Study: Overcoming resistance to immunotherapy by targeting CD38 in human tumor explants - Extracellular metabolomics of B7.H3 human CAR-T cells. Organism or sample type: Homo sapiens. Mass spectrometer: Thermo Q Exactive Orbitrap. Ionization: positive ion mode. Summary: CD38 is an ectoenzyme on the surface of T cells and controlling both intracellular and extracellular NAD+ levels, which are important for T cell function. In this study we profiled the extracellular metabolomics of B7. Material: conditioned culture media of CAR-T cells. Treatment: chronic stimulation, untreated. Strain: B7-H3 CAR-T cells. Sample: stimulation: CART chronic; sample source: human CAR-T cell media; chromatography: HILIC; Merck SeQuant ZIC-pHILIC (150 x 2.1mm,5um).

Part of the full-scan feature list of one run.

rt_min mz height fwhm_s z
4.80 227.085 3.9e6 20 -
4.82 166.086 8.4e8 7 -
4.82 176.114 6.5e7 6 -
4.82 309.127 4.0e7 31 1
4.82 245.096 1.5e7 21 -
4.82 120.076 3.9e6 6 -
4.84 355.112 1.3e7 29 1
4.84 454.135 6.8e6 14 1
4.86 375.099 2.2e7 60 -
4.86 190.086 4.8e6 17 1
4.86 86.060 4.4e6 13 -
4.86 107.049 4.3e6 17 1
4.88 103.054 3.1e7 9 1
4.88 118.065 1.7e7 9 1
4.88 144.081 8.3e6 18 1
4.88 166.079 6.4e6 17 -
4.88 229.155 5.5e6 22 1
4.88 166.092 4.2e6 18 -
4.90 120.081 6.4e8 17 1
4.92 166.086 9.7e8 11 1
4.92 353.117 3.5e8 28 1
4.92 176.114 8.8e7 13 -
4.92 129.105 4.6e7 10 -
4.92 149.060 1.1e7 17 1
4.92 160.043 1.0e7 28 1
4.92 175.110 7.0e6 16 -
4.92 131.049 6.7e6 17 -
4.92 410.175 4.9e6 17 -
4.92 167.084 3.9e6 15 -
4.94 391.073 4.6e6 29 -
4.96 118.065 1.6e7 13 -
4.96 127.087 4.9e6 5 -
5.09 294.155 1.1e8 34 1
5.09 276.144 4.5e7 31 1
5.09 146.081 7.2e6 24 -
5.11 231.098 2.0e7 18 1
5.11 171.077 6.5e6 28 1
5.11 104.071 4.8e6 7 1
5.11 140.107 4.5e6 6 -
5.13 86.060 5.8e6 13 -
5.15 141.066 8.3e6 9 -
5.15 302.125 8.0e6 11 1
5.17 148.061 2.4e7 26 -
5.17 204.087 3.7e6 20 1
5.19 309.151 9.0e6 16 -
5.19 114.067 8.1e6 9 -
5.19 121.084 6.2e6 8 -
5.21 158.118 5.2e7 14 1
5.21 140.107 8.3e6 10 1
5.21 146.081 6.9e6 8 1
5.21 314.088 6.2e6 18 1
5.21 111.081 5.4e6 15 1
5.21 104.071 4.9e6 11 -
5.22 310.147 1.8e7 16 1
5.22 185.092 1.7e7 17 1
5.22 193.088 8.4e6 15 1
5.22 86.060 6.4e6 10 -
5.22 112.051 5.9e6 14 1
5.22 120.066 4.8e6 22 1
5.22 137.071 4.2e6 8 -
5.22 215.070 4.1e6 13 -
5.22 138.043 3.8e6 17 -
5.24 114.066 4.0e7 5 1
5.24 210.115 1.3e7 14 -
5.24 293.121 3.7e6 16 1
5.26 137.046 2.6e8 17 1
5.26 141.066 1.1e7 40 -
5.28 86.097 1.8e7 5 -
5.30 159.028 2.0e7 18 1
5.32 173.092 8.1e7 17 -
5.32 202.071 8.6e6 15 1
5.36 86.097 1.3e8 6 1
5.36 268.141 1.6e7 15 1
5.38 174.096 6.0e6 17 -
5.42 132.096 5.9e6 13 -
5.45 187.108 2.1e7 14 1
5.45 209.092 8.4e6 18 1
5.53 132.102 1.1e9 22 -
5.57 86.097 2.3e8 5 1
5.57 139.119 3.0e7 15 -
5.57 132.097 8.4e6 20 -
5.57 173.129 4.9e6 26 1
5.57 132.109 3.6e6 15 -
5.59 133.105 7.7e7 22 1
5.59 155.082 1.1e7 6 -
5.59 92.110 5.9e6 15 -
5.61 86.097 2.7e8 6 1
5.61 87.100 1.5e7 18 -
5.61 132.098 6.3e6 9 -
5.70 155.082 1.8e7 9 1
5.72 148.061 1.3e7 16 -
5.72 118.086 6.7e6 10 -
5.76 204.123 7.2e7 15 1
5.78 335.106 6.7e6 15 1
5.80 139.119 1.6e7 6 -
5.82 130.087 6.1e6 15 -
5.86 86.097 2.0e8 9 1
5.93 92.110 6.3e6 21 -
5.95 86.097 2.9e8 18 1
5.95 87.100 1.6e7 18 1
5.97 139.119 2.9e7 16 -
5.99 132.097 8.4e6 17 -
5.99 118.082 5.4e6 14 -
5.99 134.108 4.7e6 14 -
6.01 235.165 2.8e7 13 1
6.07 118.086 7.1e8 13 1
6.10 118.083 5.2e6 15 -
6.12 133.032 2.6e7 5 -
6.14 104.053 7.9e6 5 -
6.14 155.054 7.9e6 14 -
6.16 174.124 1.1e7 16 1
6.18 86.097 1.2e8 7 -
6.20 119.090 2.1e7 7 -
6.22 133.072 5.5e6 14 -
6.28 146.060 9.5e6 9 1
6.28 102.055 6.5e6 8 -
6.28 144.081 5.0e6 18 1
6.30 188.071 1.8e8 18 1
6.30 205.097 1.6e8 18 1
6.30 104.053 2.6e7 9 -
6.30 159.092 5.4e6 18 -
6.30 118.065 5.2e6 15 1
6.31 138.049 1.2e7 9 -
6.33 83.060 3.9e6 39 -
6.35 150.059 4.6e8 21 1
6.35 133.032 1.2e8 17 1
6.35 156.072 4.3e7 22 -
6.35 104.053 2.9e7 13 1
6.35 151.062 2.6e7 21 1
6.35 102.055 8.7e6 7 -
6.35 134.035 6.3e6 21 1
6.35 125.071 3.9e6 31 -
6.37 203.103 1.9e7 43 1
6.47 118.123 4.3e6 8 1
6.49 102.055 8.7e6 21 1
6.49 120.066 5.1e6 17 -
6.53 102.055 8.4e6 3 -
6.54 112.051 4.1e7 15 1
6.54 244.093 2.4e7 16 1
6.54 487.179 7.0e6 10 1
6.60 170.118 5.5e6 15 -
6.66 204.134 2.9e7 17 1
6.66 171.077 9.4e6 30 1
6.79 212.095 1.8e7 63 -
6.79 227.086 4.7e6 13 1
6.79 152.057 3.6e6 13 -
6.81 312.111 1.2e7 31 1
6.83 104.071 2.0e7 6 -
6.89 185.092 1.1e7 36 -
6.89 176.092 4.5e6 17 1
6.91 104.071 3.1e7 7 1
6.91 148.097 1.8e7 15 1
6.91 194.103 1.2e7 17 1
6.97 130.086 1.1e7 14 1
6.99 335.106 7.5e6 14 1
6.99 195.038 4.6e6 13 1
7.03 72.081 7.8e6 5 -
7.03 173.056 4.7e6 12 -
7.05 186.088 5.4e6 10 1
7.10 280.139 4.3e7 10 1
7.10 262.129 2.1e7 9 1
7.12 72.081 4.1e7 7 -
7.12 130.050 1.4e7 5 1
7.12 88.076 5.4e6 8 1
7.16 230.114 5.2e7 6 1
7.16 130.050 2.2e7 5 1
7.16 256.093 9.1e6 7 1
7.16 229.118 6.6e6 8 -
7.16 261.145 5.8e6 7 1
7.16 127.050 5.1e6 10 -
7.16 190.108 4.7e6 7 1
7.18 170.093 2.6e8 10 1
7.18 124.087 3.1e7 10 1
7.18 228.098 9.9e6 7 1
7.18 139.050 4.4e6 8 1
7.18 257.077 3.7e6 8 1
7.22 118.086 5.5e8 11 1
7.22 119.090 3.1e7 11 1
7.22 124.100 2.1e7 10 -
7.22 157.061 7.1e6 9 1
7.22 182.048 4.3e6 8 1
7.24 72.081 8.3e7 6 1
7.24 77.091 5.8e6 10 -
7.26 217.082 1.5e7 8 1
7.28 278.123 1.1e8 9 1
7.28 120.066 8.0e7 14 1
7.28 260.113 3.3e7 9 1
7.28 102.055 6.0e6 17 1
7.30 70.065 2.8e7 6 -
7.33 116.066 1.2e7 9 -
7.37 116.071 1.7e9 17 1
7.37 122.084 8.3e7 9 -
7.37 70.065 3.5e7 13 1
7.37 158.093 1.5e7 8 -
7.39 117.074 1.0e8 12 1
7.41 116.067 1.1e7 7 -
7.43 116.067 1.4e7 15 -
7.43 203.139 6.5e6 14 1
7.45 117.068 5.6e6 10 -
7.45 116.065 4.4e6 18 -
7.49 123.044 9.7e6 5 -
7.51 116.074 7.4e6 17 -
7.53 189.124 7.2e6 13 1
7.55 247.093 1.2e7 14 1
7.56 123.044 3.8e7 5 -
7.56 137.079 8.2e6 6 1
7.58 118.065 6.1e6 6 1
7.58 212.103 5.3e6 14 1
7.60 165.055 1.1e8 14 1
7.60 256.093 5.9e7 17 1
7.60 122.081 2.7e7 8 1
7.60 263.076 1.8e7 21 1
7.60 146.081 8.5e6 5 -
7.60 245.066 6.1e6 17 1
7.62 182.081 4.5e8 14 1
7.62 136.076 1.2e8 14 1
7.62 119.049 2.6e7 14 1
7.62 147.044 2.4e7 14 1
7.62 145.100 7.9e6 8 -
7.62 124.048 3.7e6 13 1
7.64 192.109 3.5e7 14 -
7.64 174.085 6.8e6 13 -
7.66 170.093 1.0e8 15 1
7.66 575.130 2.2e7 21 1
7.66 229.155 1.2e7 15 1
7.66 182.073 3.9e6 12 -
7.68 162.113 2.1e7 3 -
7.72 128.071 4.7e6 15 1
7.72 104.071 4.2e6 14 -
7.74 146.081 2.9e7 12 1
7.76 189.087 6.0e6 13 1
7.83 162.113 4.1e8 7 1
7.83 344.134 3.5e7 24 1
7.83 326.123 8.8e6 24 1
7.83 119.049 6.9e6 10 -
7.85 148.043 4.5e6 12 1
7.87 146.118 2.7e7 14 1
7.87 160.133 9.4e6 13 1
7.87 104.071 5.0e6 9 -
7.87 219.098 4.7e6 16 1
7.91 233.113 5.8e6 15 1
7.93 263.124 3.3e7 15 1
7.93 144.102 1.8e7 13 1
7.97 217.082 7.0e6 29 1
8.01 407.076 7.1e6 14 1
8.01 234.077 4.1e6 28 -
8.02 391.102 3.0e7 13 1
8.02 386.147 1.4e7 15 1
8.02 203.053 9.6e6 13 1
8.02 390.106 7.5e6 13 -
8.02 180.087 6.4e6 17 1
8.02 171.113 6.0e6 69 1
8.02 276.144 3.9e6 10 1
8.04 175.108 1.6e8 14 1
8.04 147.022 3.7e6 18 1
8.06 279.101 5.2e6 10 1
8.08 274.103 3.0e7 18 -
8.12 104.071 2.0e7 14 1
8.12 148.097 1.6e7 15 1
8.12 130.086 4.1e6 14 1
8.12 297.094 4.0e6 9 1
8.14 74.097 3.7e6 16 1
8.16 306.058 8.2e6 10 1
8.16 229.082 4.0e6 12 1
8.22 256.082 5.3e6 17 1
8.22 192.087 4.2e6 10 1
8.24 249.108 1.8e7 9 1
8.24 328.106 1.5e7 12 1
8.24 311.037 4.1e6 17 1
8.27 202.082 8.9e6 14 1
8.27 419.164 4.4e6 10 1
8.29 232.082 3.7e6 12 1
8.31 166.053 2.2e8 13 1
8.31 149.027 2.4e7 13 1
8.31 274.092 1.9e7 13 1
8.33 314.085 1.1e7 15 1
8.33 188.035 8.8e6 12 1
8.33 172.067 6.2e6 13 -
8.39 229.130 1.8e7 12 1
8.39 247.129 7.8e6 12 1
8.41 176.092 1.8e7 22 -
8.47 205.068 1.8e7 16 1
8.47 214.071 1.4e7 10 1
8.47 168.077 1.2e7 12 1
8.47 203.066 1.1e7 12 1
8.47 230.114 9.7e6 15 1
8.47 187.072 5.8e6 10 1
8.47 185.056 3.8e6 10 1
8.49 174.088 4.7e7 13 1
8.49 132.066 6.2e6 11 1
8.49 90.055 4.8e6 13 -
8.50 259.092 9.3e6 9 1
8.54 244.082 5.3e7 9 1
8.54 247.140 3.4e7 11 1
8.54 229.118 1.7e7 52 1
8.54 217.082 1.5e7 8 1
8.54 155.045 1.3e7 9 1
8.54 148.097 9.2e6 9 1
8.54 277.103 5.3e6 13 1
8.54 259.140 4.9e6 14 -
8.56 212.095 7.7e7 11 1
8.56 194.103 7.7e7 17 1
8.56 176.092 4.0e7 14 1
8.56 178.071 3.6e6 13 1
8.58 282.118 4.9e7 9 1
8.58 264.108 2.4e7 9 -
8.60 162.076 1.7e7 17 1
8.60 180.087 1.2e7 21 1
8.62 342.120 8.3e6 6 1
8.62 205.118 5.1e6 11 1
8.62 187.108 3.9e6 10 1
8.64 219.098 9.7e6 13 1
8.64 319.077 7.6e6 10 1
8.66 302.071 9.5e6 10 1
8.68 104.107 8.1e7 7 -
8.68 385.150 5.7e6 11 -
8.70 386.146 2.1e7 10 1
8.70 294.118 1.3e7 11 1
8.70 202.035 4.9e6 10 1
8.70 120.066 4.9e6 15 -
8.70 276.108 4.7e6 10 1
8.75 116.071 8.6e6 29 -
8.75 158.118 4.7e6 13 1
8.75 264.054 4.6e6 13 1
8.77 102.055 4.3e6 5 -
8.79 446.054 4.5e6 19 -
8.81 156.077 5.5e8 3 -
8.81 198.097 1.0e7 18 1
8.81 133.069 9.0e6 3 -
8.81 499.057 6.3e6 18 -
8.81 157.074 5.6e6 5 -
8.83 713.067 2.1e7 18 1
8.83 711.070 1.8e7 18 -
8.83 709.073 9.6e6 17 -
8.83 338.050 5.8e6 18 -
8.83 444.057 5.2e6 18 -
8.83 133.074 5.2e6 6 -
8.83 719.058 4.1e6 19 -
8.85 86.060 2.0e7 5 -
8.85 90.055 1.3e7 6 -
8.85 497.061 5.0e6 17 -
8.85 448.051 4.1e6 17 -
8.87 104.107 9.7e8 8 1
8.87 156.077 9.3e8 13 1
8.87 120.066 1.7e8 10 1
8.87 110.071 1.5e8 15 1
8.87 165.088 7.9e7 19 -
8.87 102.055 2.5e7 10 1
8.87 74.060 1.4e7 10 -
8.87 130.050 1.3e7 17 -
8.87 125.076 7.3e6 10 -
8.87 132.060 5.1e6 8 -
8.87 105.104 3.7e6 11 -
8.89 118.079 1.3e7 9 -
8.89 717.061 1.0e7 18 -
8.89 501.055 3.9e6 18 -
8.91 292.156 7.6e6 16 -
8.91 340.047 3.9e6 19 -
8.93 132.076 9.3e8 11 1
8.93 258.110 6.1e8 11 1
8.93 133.080 4.1e7 10 1
8.93 122.071 2.6e7 8 1
8.93 178.059 1.0e7 10 -
8.93 133.074 9.3e6 8 -
8.93 104.111 5.7e6 7 -
8.93 111.055 5.4e6 15 1
8.93 158.081 4.9e6 22 -
8.93 184.074 3.6e6 9 -
8.94 132.066 1.1e9 13 1
8.94 90.055 4.5e7 6 -
8.94 86.060 4.0e7 10 -
8.94 114.055 1.9e7 10 1
8.94 441.163 1.8e7 13 1
8.94 114.066 1.0e7 13 -
8.94 446.160 7.8e6 10 1
8.94 139.098 4.8e6 11 -
8.96 265.112 8.6e7 14 1
8.96 144.048 1.1e7 14 -
8.96 146.081 8.4e6 11 1
8.96 144.066 5.4e6 34 -
8.96 156.084 4.1e6 15 -
8.98 118.079 1.2e7 10 -
9.00 129.066 7.6e7 13 1
9.04 90.055 6.5e7 10 1
9.04 164.092 7.2e6 14 1
9.06 217.130 1.3e7 13 1
9.06 291.119 5.6e6 10 1
9.06 94.062 3.8e6 11 -
9.08 309.129 5.2e7 11 1
9.10 229.130 1.6e7 10 1
9.10 147.076 1.1e7 3 -
9.12 391.102 4.1e7 10 1
9.12 176.092 3.7e7 13 1
9.12 390.106 1.0e7 9 -
9.12 407.076 6.5e6 13 1
9.12 319.039 4.2e6 10 1
9.14 297.057 5.1e7 8 1
9.14 386.146 2.2e7 11 1
9.14 203.053 2.1e7 8 1
9.14 307.026 5.4e6 8 1
